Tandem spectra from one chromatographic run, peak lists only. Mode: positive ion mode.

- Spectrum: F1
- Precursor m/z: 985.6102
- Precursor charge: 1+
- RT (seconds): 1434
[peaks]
924.534 [100]
504.323 [78]
863.498 [48]
942.536 [9]
627.321 [6]
461.315 [5]
967.555 [5]
955.168 [4]

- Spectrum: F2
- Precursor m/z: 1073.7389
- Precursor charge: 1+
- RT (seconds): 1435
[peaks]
184.072 [100]
104.106 [70]
524.368 [53]
550.383 [48]
506.357 [11]
532.373 [10]

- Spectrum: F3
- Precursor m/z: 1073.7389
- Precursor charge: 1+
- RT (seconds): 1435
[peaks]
550.380 [100]
524.364 [81]
653.512 [29]
627.488 [25]
532.438 [13]
506.334 [12]
564.430 [7]
538.399 [7]

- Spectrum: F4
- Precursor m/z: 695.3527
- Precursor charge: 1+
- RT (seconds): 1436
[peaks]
184.016 [100]
677.385 [33]
663.415 [26]
635.530 [21]
571.563 [20]
678.476 [18]
637.416 [18]
185.090 [14]
439.204 [11]
524.401 [10]
625.216 [8]
597.477 [8]
686.043 [7]
565.263 [7]

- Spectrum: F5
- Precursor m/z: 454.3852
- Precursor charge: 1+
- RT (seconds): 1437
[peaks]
454.379 [100]
395.381 [49]
293.223 [13]
311.160 [13]
297.229 [12]
283.147 [12]
269.120 [10]
436.337 [9]
325.202 [9]
339.175 [8]
275.234 [7]
255.164 [7]
241.096 [6]
396.379 [4]

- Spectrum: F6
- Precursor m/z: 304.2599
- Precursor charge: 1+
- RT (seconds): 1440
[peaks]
286.299 [100]
287.281 [25]
268.255 [18]
244.161 [12]
269.267 [10]
215.236 [7]
232.999 [6]
232.245 [4]

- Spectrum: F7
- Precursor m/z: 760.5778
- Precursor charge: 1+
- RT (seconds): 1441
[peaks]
504.286 [100]
184.000 [88]
699.500 [33]
619.547 [8]

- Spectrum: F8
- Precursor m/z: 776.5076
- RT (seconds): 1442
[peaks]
520.230 [100]
715.451 [99]
184.012 [19]
758.455 [5]
717.491 [4]

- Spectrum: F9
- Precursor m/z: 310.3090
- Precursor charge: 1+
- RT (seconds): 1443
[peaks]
213.117 [100]
292.228 [44]
250.236 [28]
293.232 [26]
253.181 [22]
138.066 [18]
235.245 [17]
193.175 [15]
265.253 [10]
239.205 [9]
195.165 [6]
251.129 [6]
152.197 [5]
198.212 [5]

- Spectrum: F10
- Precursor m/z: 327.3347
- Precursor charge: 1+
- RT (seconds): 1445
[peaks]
250.893 [100]
309.153 [45]
267.273 [41]
282.236 [21]
253.155 [20]
125.031 [13]
237.191 [12]
191.130 [9]
256.279 [9]
174.919 [9]
266.237 [9]
310.237 [7]
295.263 [7]
251.734 [6]

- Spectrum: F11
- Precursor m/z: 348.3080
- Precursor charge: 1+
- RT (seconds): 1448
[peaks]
332.008 [100]
126.958 [92]
315.051 [90]
248.912 [83]

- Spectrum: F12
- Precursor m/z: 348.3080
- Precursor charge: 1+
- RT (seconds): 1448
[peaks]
331.194 [100]
330.152 [69]
303.128 [46]
107.046 [17]
285.247 [11]
288.153 [9]
312.313 [8]
266.279 [8]
290.247 [7]
313.272 [6]
151.059 [6]
284.313 [5]
175.137 [5]
320.833 [5]

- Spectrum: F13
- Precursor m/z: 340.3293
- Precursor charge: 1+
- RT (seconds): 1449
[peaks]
280.162 [100]
322.189 [65]
323.255 [31]
266.237 [24]
265.165 [23]
298.179 [15]
285.250 [13]
281.259 [13]
95.034 [12]
279.149 [11]
248.198 [10]
97.115 [8]
304.184 [8]
264.276 [7]

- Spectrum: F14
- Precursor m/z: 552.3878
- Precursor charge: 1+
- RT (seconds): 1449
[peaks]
184.072 [100]
104.106 [49]
314.206 [40]
313.203 [37]
185.076 [31]
295.192 [27]
296.195 [23]
186.076 [20]
552.389 [18]
105.110 [13]
534.378 [10]

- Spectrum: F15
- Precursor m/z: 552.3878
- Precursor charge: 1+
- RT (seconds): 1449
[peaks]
534.388 [100]
295.122 [63]
296.123 [59]
183.953 [14]
184.947 [6]
535.252 [6]
533.331 [5]

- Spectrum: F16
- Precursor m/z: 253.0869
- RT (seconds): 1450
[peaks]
235.164 [100]
196.103 [69]
236.121 [38]
138.037 [30]
178.115 [21]
211.046 [20]
195.058 [18]
217.138 [9]
194.166 [6]
139.024 [5]
193.110 [5]

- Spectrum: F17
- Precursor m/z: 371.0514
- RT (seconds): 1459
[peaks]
328.967 [100]
355.010 [82]
353.091 [34]
194.997 [24]
311.151 [19]
259.086 [18]
294.998 [13]
309.195 [5]
241.141 [5]
330.163 [5]
268.709 [5]
310.259 [4]

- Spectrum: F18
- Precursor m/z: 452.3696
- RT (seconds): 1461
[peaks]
452.370 [100]
378.243 [20]
280.298 [8]
137.017 [7]
298.305 [4]
184.070 [4]
393.300 [3]
336.021 [3]
422.309 [3]
368.361 [3]
319.768 [3]
273.968 [3]
262.783 [2]
97.984 [2]

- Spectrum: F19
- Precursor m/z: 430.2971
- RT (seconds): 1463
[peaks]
430.298 [100]
370.300 [3]
371.303 [2]
415.237 [1]
314.207 [1]
268.267 [1]

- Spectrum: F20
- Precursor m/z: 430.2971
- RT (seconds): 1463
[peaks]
430.297 [100]
370.270 [57]
371.315 [24]
320.851 [20]
412.252 [10]
318.933 [10]
369.266 [7]
342.082 [6]
415.279 [6]
268.260 [4]
356.278 [3]
267.214 [3]
395.012 [2]

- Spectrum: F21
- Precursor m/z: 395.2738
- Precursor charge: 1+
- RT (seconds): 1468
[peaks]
321.178 [100]
377.244 [49]
335.251 [9]
378.311 [7]
350.212 [7]
354.318 [5]
322.139 [4]

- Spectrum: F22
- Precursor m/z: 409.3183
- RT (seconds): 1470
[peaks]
409.319 [100]
317.273 [29]
316.270 [9]
315.266 [7]
335.283 [5]
204.181 [4]
299.262 [3]
391.306 [3]
203.178 [3]
121.101 [2]
205.183 [2]
218.197 [2]
206.197 [2]
122.104 [2]

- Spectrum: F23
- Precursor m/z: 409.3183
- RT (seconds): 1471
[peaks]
317.219 [100]
391.285 [72]
316.261 [27]
299.209 [26]
315.233 [23]
297.296 [11]
335.332 [10]
219.120 [9]
298.232 [9]
325.261 [8]
218.168 [8]
205.070 [8]
217.236 [7]
339.197 [7]

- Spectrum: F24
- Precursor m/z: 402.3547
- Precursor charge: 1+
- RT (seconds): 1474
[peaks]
384.294 [100]
283.198 [62]
328.255 [61]
385.299 [27]
357.088 [22]
366.420 [19]
339.183 [16]
329.205 [14]
137.040 [12]
343.303 [12]
327.166 [9]
258.137 [9]
321.134 [9]
344.189 [8]

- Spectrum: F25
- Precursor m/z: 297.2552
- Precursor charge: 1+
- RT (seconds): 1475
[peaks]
279.144 [100]
185.056 [46]
213.127 [38]
215.107 [34]
265.216 [33]
227.083 [28]
241.206 [26]
171.050 [21]
201.143 [21]
255.168 [20]
199.148 [17]
187.087 [13]
261.197 [12]
247.260 [12]

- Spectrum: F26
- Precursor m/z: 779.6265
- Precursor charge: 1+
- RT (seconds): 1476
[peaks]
721.433 [100]
761.472 [47]
184.030 [45]
705.416 [32]
597.509 [20]
720.536 [20]
762.427 [19]
749.477 [18]
735.620 [16]
656.501 [13]
694.359 [11]
681.905 [11]
719.481 [10]
706.637 [10]

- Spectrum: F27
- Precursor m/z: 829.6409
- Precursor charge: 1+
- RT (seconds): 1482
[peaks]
770.472 [100]
811.696 [80]
184.053 [79]
810.959 [34]
771.738 [29]
755.592 [29]
646.675 [27]
812.414 [24]
797.557 [24]
793.480 [23]
756.566 [22]
644.531 [22]
742.573 [20]
688.416 [19]

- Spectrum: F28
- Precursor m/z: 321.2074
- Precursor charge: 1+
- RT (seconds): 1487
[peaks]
303.193 [100]
261.197 [25]
304.094 [18]
285.204 [18]
249.219 [13]
276.195 [12]
275.229 [12]
264.229 [9]
293.223 [9]
175.106 [7]
179.072 [7]
151.085 [7]
189.131 [6]
97.103 [6]

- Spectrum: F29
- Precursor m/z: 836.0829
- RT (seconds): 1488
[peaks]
776.249 [100]
651.616 [83]
818.146 [36]
777.525 [26]
184.062 [16]
819.047 [12]
748.639 [12]
652.665 [7]
695.453 [7]
800.467 [4]
629.643 [4]

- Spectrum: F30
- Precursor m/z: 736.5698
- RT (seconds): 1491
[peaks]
184.009 [100]
184.988 [15]
718.567 [13]
700.504 [11]
551.498 [7]
662.490 [5]
185.961 [5]
454.212 [4]

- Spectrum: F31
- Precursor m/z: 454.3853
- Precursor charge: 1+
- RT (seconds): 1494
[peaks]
454.384 [100]
395.297 [47]
436.344 [12]
311.232 [12]
325.305 [12]
293.237 [10]
283.105 [10]
297.165 [10]
275.205 [9]
269.204 [9]
339.281 [8]
255.112 [7]
396.265 [6]
241.193 [5]

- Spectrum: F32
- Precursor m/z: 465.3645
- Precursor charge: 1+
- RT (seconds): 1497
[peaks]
126.021 [100]
417.248 [90]
293.300 [54]
184.073 [54]
405.157 [42]
311.311 [37]
376.687 [34]
131.891 [31]
298.679 [30]
247.918 [29]
294.146 [26]
312.055 [26]
292.229 [26]
103.957 [25]

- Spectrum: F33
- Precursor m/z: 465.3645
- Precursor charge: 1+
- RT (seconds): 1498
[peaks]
448.274 [100]
447.239 [50]
312.321 [19]
407.415 [15]
420.382 [13]
406.321 [9]
405.324 [8]
429.422 [7]

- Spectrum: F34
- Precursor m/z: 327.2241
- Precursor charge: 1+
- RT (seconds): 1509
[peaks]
250.909 [100]
309.209 [46]
267.181 [24]
285.107 [16]
253.174 [16]
310.219 [14]
174.927 [13]
281.269 [11]
295.267 [9]
197.138 [8]
291.247 [6]
227.174 [6]
122.971 [5]

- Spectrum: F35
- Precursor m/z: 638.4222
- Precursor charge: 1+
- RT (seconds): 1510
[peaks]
583.266 [100]
357.336 [31]
582.191 [28]
621.379 [17]
581.206 [9]
355.184 [6]
579.428 [6]
356.148 [4]
584.435 [4]
511.358 [4]

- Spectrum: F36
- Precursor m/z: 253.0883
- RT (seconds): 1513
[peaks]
235.166 [100]
196.115 [66]
236.203 [38]
138.089 [33]
210.979 [24]
178.086 [19]
195.014 [19]
217.223 [12]
193.091 [10]
59.063 [9]
194.121 [5]
139.109 [5]
169.073 [4]

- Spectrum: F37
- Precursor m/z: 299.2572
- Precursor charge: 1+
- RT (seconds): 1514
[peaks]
281.174 [100]
263.146 [56]
239.209 [19]
282.136 [13]
197.092 [12]
199.004 [11]
253.277 [10]
245.272 [7]
111.056 [7]
211.083 [7]
225.195 [7]
242.218 [6]
155.119 [6]
257.184 [5]

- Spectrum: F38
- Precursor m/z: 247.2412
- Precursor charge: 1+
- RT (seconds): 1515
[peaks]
135.073 [100]
121.067 [82]
149.073 [48]
177.112 [34]
151.153 [28]
191.110 [25]
229.174 [19]
109.116 [19]
205.223 [17]
137.085 [16]
124.071 [14]
187.206 [12]
107.081 [12]
230.230 [8]

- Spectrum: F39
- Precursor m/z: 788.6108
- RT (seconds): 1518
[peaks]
771.568 [100]
184.001 [66]
603.543 [66]
770.646 [15]
647.507 [11]
506.240 [6]
729.470 [5]

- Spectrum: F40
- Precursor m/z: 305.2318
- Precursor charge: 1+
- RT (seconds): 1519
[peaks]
287.202 [100]
245.177 [40]
248.225 [39]
262.233 [32]
288.205 [31]
259.206 [22]
207.258 [18]
137.036 [16]
269.272 [12]
209.056 [12]
247.184 [11]
205.147 [11]
221.172 [11]
273.259 [10]

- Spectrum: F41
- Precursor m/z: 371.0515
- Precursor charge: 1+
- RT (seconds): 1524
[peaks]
328.974 [100]
355.012 [44]
353.052 [30]
194.975 [29]
311.129 [22]
259.235 [15]
294.992 [13]
129.090 [5]
147.054 [5]

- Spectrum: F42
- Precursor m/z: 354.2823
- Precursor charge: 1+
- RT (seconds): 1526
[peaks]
103.013 [100]
175.035 [64]
337.261 [37]
336.211 [11]

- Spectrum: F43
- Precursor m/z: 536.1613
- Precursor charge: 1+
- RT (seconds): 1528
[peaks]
299.060 [100]
281.049 [49]
149.044 [42]
415.034 [36]
344.974 [21]
167.054 [18]
359.026 [15]
221.083 [9]
223.062 [9]
104.106 [9]
184.072 [7]
239.093 [6]
341.016 [6]

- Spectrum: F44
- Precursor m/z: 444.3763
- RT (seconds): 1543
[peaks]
429.035 [100]
426.242 [81]
399.302 [46]
384.063 [38]
381.249 [35]
311.296 [26]
427.153 [23]
401.355 [22]
165.073 [21]
206.002 [20]
400.137 [19]
430.266 [18]
166.090 [17]
342.366 [15]

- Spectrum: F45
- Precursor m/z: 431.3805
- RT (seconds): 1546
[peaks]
312.296 [100]
98.984 [78]
311.292 [29]
208.952 [25]
210.949 [13]
361.024 [6]

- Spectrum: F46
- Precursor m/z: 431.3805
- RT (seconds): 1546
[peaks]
312.304 [100]
244.056 [92]
311.267 [35]
320.904 [32]
173.100 [23]
318.887 [22]
228.238 [14]
209.081 [12]
413.307 [11]
343.040 [11]
237.040 [7]
226.149 [7]
163.166 [6]
386.268 [5]

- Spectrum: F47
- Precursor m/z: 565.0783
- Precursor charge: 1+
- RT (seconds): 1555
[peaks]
370.963 [100]
505.300 [26]
547.323 [19]
546.412 [13]
548.322 [7]
371.806 [6]
507.392 [5]

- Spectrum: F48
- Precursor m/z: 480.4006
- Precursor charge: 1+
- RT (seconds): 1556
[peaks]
480.396 [100]
462.302 [25]
104.145 [18]
463.415 [11]
435.302 [11]
421.302 [7]
339.270 [7]
309.158 [7]
184.049 [6]
255.152 [6]
311.279 [5]
319.393 [4]
269.183 [4]
422.469 [3]

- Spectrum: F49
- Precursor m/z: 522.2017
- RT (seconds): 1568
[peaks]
184.072 [100]
104.106 [27]
462.303 [14]

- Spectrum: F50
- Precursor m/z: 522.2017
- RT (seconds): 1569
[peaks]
445.131 [100]
504.341 [21]
477.057 [10]
459.392 [9]
184.036 [7]

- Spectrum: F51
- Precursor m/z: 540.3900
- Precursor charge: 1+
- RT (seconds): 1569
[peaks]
184.072 [100]
104.106 [50]
185.075 [37]
186.076 [25]
105.110 [15]
522.380 [7]
124.999 [6]

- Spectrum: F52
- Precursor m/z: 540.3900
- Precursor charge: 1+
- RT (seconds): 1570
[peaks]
522.356 [100]
523.188 [20]
183.961 [11]
185.066 [5]
479.352 [4]
520.438 [4]

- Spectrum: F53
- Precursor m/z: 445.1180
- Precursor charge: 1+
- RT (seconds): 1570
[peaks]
360.026 [100]
176.991 [77]
342.016 [45]
149.044 [27]
428.351 [26]
359.026 [23]
120.965 [11]
168.053 [10]
341.017 [9]
167.053 [9]
225.043 [9]
177.993 [9]
343.231 [7]
219.950 [6]

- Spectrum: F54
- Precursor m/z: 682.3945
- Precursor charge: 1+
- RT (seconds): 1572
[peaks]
637.337 [100]
581.275 [50]
353.185 [29]
525.213 [6]

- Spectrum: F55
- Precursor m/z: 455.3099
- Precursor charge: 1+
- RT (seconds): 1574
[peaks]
437.305 [100]
396.312 [65]
395.212 [42]
325.230 [25]
381.244 [21]
367.260 [19]
397.309 [18]
419.327 [17]
410.401 [16]
438.325 [14]
313.221 [11]
255.128 [11]
251.171 [11]
394.144 [11]

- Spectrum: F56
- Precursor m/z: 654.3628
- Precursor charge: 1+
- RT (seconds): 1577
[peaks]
637.283 [100]
636.401 [19]
184.010 [12]
596.410 [9]
593.347 [8]
591.325 [7]
594.329 [7]
637.948 [7]
610.034 [6]
364.253 [6]
573.394 [6]
624.661 [5]
618.360 [4]

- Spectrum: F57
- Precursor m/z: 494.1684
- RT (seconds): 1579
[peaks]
476.331 [100]
449.305 [74]
431.300 [59]
477.357 [57]
434.356 [48]
184.023 [32]
450.172 [27]
445.473 [26]
353.296 [25]
435.242 [18]
451.274 [18]
293.222 [17]
459.805 [15]
420.218 [11]

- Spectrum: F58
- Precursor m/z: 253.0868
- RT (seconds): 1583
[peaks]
235.122 [100]
196.132 [49]
236.112 [37]
138.090 [25]
178.160 [15]
211.116 [14]
194.971 [9]
193.020 [7]
194.100 [5]

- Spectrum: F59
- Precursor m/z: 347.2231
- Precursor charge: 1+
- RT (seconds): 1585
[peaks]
329.168 [100]
235.188 [84]
330.173 [52]
290.315 [41]
289.190 [24]
287.103 [23]
178.224 [20]
259.234 [18]
170.997 [17]
306.299 [17]
273.205 [15]
205.140 [14]
311.277 [14]
305.201 [13]

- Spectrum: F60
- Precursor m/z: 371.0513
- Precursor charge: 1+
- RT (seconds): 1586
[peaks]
328.976 [100]
355.029 [59]
353.152 [30]
194.966 [20]
294.936 [17]
259.136 [14]
310.937 [9]
241.142 [6]
147.020 [5]
371.057 [5]
128.992 [5]
268.910 [5]
354.134 [4]

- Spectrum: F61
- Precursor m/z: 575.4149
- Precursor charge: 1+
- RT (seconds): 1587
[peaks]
387.251 [100]
517.450 [98]
499.470 [25]
515.282 [10]
516.568 [9]
557.383 [7]
558.420 [5]

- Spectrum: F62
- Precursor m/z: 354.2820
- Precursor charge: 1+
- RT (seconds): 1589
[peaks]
103.070 [100]
175.044 [68]
337.226 [40]
336.358 [9]

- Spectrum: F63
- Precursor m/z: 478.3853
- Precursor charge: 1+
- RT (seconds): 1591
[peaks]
460.333 [100]
461.209 [68]
419.367 [38]
433.279 [35]
404.350 [30]
393.344 [22]
337.333 [15]
435.395 [12]
418.676 [12]
306.141 [9]
436.382 [8]
415.356 [8]
391.451 [8]
169.162 [8]

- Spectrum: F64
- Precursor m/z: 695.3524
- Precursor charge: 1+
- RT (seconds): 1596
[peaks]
184.072 [100]
185.075 [11]
554.445 [7]
387.179 [7]
146.980 [6]
104.108 [4]

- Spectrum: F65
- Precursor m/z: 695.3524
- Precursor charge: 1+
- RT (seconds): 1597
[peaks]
387.220 [100]
677.441 [36]
183.964 [36]
597.563 [33]
554.467 [27]
637.480 [23]
687.018 [15]
635.406 [14]
571.606 [13]
632.471 [10]
651.417 [10]
552.872 [8]
331.262 [8]
591.593 [7]

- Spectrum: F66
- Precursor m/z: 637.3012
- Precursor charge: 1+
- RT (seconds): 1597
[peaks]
637.301 [100]
393.084 [52]
337.021 [27]
147.116 [13]
525.175 [7]
581.237 [6]
260.991 [6]
449.146 [6]
469.115 [5]
413.052 [4]
353.185 [3]
363.170 [3]
307.107 [3]

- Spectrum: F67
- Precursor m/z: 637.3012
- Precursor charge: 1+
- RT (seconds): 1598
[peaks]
581.238 [100]
393.068 [31]
525.182 [12]
469.144 [9]
337.031 [7]
353.222 [5]

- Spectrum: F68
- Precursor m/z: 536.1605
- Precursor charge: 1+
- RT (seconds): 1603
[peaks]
299.060 [100]
281.049 [47]
149.044 [46]
415.034 [36]
344.974 [22]
167.054 [18]
104.106 [16]
359.026 [15]
221.083 [8]
223.062 [8]
341.016 [6]
184.072 [6]
239.093 [5]

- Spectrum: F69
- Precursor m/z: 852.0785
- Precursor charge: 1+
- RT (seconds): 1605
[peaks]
667.617 [100]
835.103 [81]
834.239 [61]
792.574 [26]
793.677 [19]
791.620 [18]
816.749 [15]
666.482 [14]
184.019 [12]
578.708 [11]
767.326 [11]
649.620 [10]
339.238 [9]
822.102 [7]

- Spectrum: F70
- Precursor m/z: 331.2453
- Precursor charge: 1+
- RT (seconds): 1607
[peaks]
313.222 [100]
252.993 [45]
255.045 [32]
314.217 [15]
271.111 [13]
299.142 [11]
203.132 [11]
268.146 [10]
286.200 [7]
274.064 [6]
303.270 [6]
272.074 [6]
177.002 [5]
174.927 [5]

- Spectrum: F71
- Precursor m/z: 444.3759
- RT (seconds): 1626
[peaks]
311.281 [100]
426.440 [26]
429.080 [15]
384.260 [14]
427.293 [7]
398.291 [6]
399.402 [6]
381.146 [5]
409.210 [5]

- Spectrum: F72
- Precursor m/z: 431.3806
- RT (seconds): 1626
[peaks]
98.984 [100]
361.024 [55]
208.952 [35]
312.296 [26]
343.014 [18]
210.948 [16]
311.292 [16]
149.043 [10]
359.026 [10]
360.026 [7]
320.916 [6]
341.015 [4]

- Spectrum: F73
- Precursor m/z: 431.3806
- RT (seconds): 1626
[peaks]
244.084 [100]
228.151 [52]
342.991 [32]
173.068 [22]
320.879 [21]
227.129 [15]
163.123 [12]
198.190 [11]
318.925 [11]
209.072 [10]
312.336 [10]
311.327 [9]
181.112 [9]
226.118 [9]

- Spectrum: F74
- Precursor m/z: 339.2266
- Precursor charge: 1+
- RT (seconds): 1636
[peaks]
321.198 [100]
322.236 [28]
265.240 [26]
279.210 [23]
283.204 [17]
280.048 [15]
151.146 [10]
296.831 [9]
208.976 [9]
293.285 [9]
111.124 [8]
191.206 [7]
137.080 [6]
263.117 [6]

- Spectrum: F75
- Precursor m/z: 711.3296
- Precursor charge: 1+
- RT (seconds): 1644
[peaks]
693.829 [100]
666.348 [84]
653.469 [75]
675.597 [74]
682.068 [56]
638.415 [54]
673.043 [51]
587.596 [47]
652.866 [44]
481.184 [39]
537.411 [38]
412.236 [37]
355.432 [36]
667.647 [35]

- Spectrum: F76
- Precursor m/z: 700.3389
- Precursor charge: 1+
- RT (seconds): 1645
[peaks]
599.217 [100]
655.279 [86]
543.155 [32]
598.218 [27]
542.155 [13]
184.071 [10]
654.275 [8]
146.981 [5]
331.089 [5]
330.096 [5]
495.436 [5]

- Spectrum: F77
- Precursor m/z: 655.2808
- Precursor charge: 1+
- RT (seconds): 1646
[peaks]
543.155 [100]
599.218 [87]
411.060 [32]
542.157 [29]
331.091 [21]
410.064 [19]
99.026 [17]
330.098 [17]
487.092 [15]
354.995 [14]
598.219 [13]
101.022 [13]
409.061 [12]
655.281 [12]

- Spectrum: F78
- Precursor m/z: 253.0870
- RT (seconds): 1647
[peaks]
235.140 [100]
196.100 [74]
236.104 [33]
138.031 [27]
211.005 [26]
178.187 [21]
195.057 [15]
193.169 [9]
217.097 [9]
181.097 [7]
138.972 [4]

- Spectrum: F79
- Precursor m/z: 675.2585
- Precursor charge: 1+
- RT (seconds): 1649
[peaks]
407.116 [100]
408.130 [18]

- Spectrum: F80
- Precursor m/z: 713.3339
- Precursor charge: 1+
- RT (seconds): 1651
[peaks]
653.393 [100]
655.448 [43]
695.639 [36]
654.537 [30]
572.205 [23]
661.813 [17]
668.503 [17]
457.197 [13]
642.154 [13]
669.179 [13]
622.404 [12]
694.995 [10]
672.110 [10]
676.396 [10]

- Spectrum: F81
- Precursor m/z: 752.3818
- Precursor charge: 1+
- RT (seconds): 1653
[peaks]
653.392 [100]
734.559 [53]
364.204 [31]
611.516 [30]
693.517 [26]
392.284 [24]
389.302 [19]
735.404 [15]
722.230 [14]
709.604 [11]
695.494 [11]
689.322 [11]
369.263 [10]
654.395 [10]

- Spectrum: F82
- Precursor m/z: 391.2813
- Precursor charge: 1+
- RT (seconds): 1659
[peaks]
279.061 [100]
148.940 [97]
113.087 [38]
261.104 [18]
167.007 [14]
373.213 [13]
359.238 [12]

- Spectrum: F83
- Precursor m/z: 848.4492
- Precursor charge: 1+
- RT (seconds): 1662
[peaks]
663.612 [100]
830.485 [65]
196.098 [33]
761.564 [30]
789.700 [28]
730.590 [27]
831.483 [24]
816.661 [24]
184.104 [18]
798.728 [17]
728.529 [17]
575.673 [16]
653.437 [16]
804.624 [14]

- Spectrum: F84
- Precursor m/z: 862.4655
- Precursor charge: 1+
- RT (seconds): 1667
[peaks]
184.072 [100]
207.996 [40]
138.127 [11]
677.545 [8]
775.516 [8]
120.965 [6]
655.559 [5]
113.106 [4]
124.999 [4]

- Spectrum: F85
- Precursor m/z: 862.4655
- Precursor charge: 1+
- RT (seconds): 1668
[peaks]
677.612 [100]
844.592 [69]
775.677 [42]
210.112 [34]
675.590 [25]
721.573 [22]
764.366 [21]
853.391 [20]
803.653 [19]
578.500 [19]
818.716 [19]
694.280 [19]
184.136 [19]
802.559 [18]

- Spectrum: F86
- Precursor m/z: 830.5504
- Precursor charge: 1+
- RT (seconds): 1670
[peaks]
184.011 [100]
798.510 [76]
812.624 [56]
645.602 [31]
771.586 [21]
770.871 [16]
794.558 [12]
689.848 [8]
615.456 [8]
813.658 [8]
690.576 [7]
644.563 [7]
746.015 [7]
674.547 [7]

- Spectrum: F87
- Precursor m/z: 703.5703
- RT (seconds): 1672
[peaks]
184.001 [100]
685.509 [17]

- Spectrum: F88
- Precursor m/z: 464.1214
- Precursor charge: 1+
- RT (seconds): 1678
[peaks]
446.427 [100]
447.155 [46]
445.345 [26]
419.337 [15]
404.352 [14]
403.260 [5]
406.295 [4]
171.215 [4]

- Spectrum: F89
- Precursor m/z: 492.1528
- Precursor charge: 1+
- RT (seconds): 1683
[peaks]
447.314 [100]
474.365 [53]
475.290 [26]
432.108 [12]
404.120 [7]
421.359 [7]
448.404 [6]
289.181 [5]
403.135 [5]
402.057 [4]
457.424 [4]

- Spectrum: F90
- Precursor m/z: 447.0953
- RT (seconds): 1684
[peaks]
431.038 [100]
289.161 [85]
429.058 [77]
141.090 [47]
307.136 [28]
430.333 [17]
253.247 [10]
387.353 [10]
343.004 [7]
359.299 [7]
335.199 [6]
404.921 [5]
403.323 [5]
373.276 [5]

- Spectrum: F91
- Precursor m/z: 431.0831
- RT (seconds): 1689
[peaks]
342.941 [100]
320.830 [19]
340.937 [16]
311.252 [15]
341.959 [13]
413.174 [11]
318.875 [9]
415.057 [5]
312.278 [4]

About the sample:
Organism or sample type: Mus musculus
Run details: material: lung; strain: C57BL/6J; method: LC-MS/MS lipidomics, HSS T3 column, Velos Orbitrap, positive mode
Data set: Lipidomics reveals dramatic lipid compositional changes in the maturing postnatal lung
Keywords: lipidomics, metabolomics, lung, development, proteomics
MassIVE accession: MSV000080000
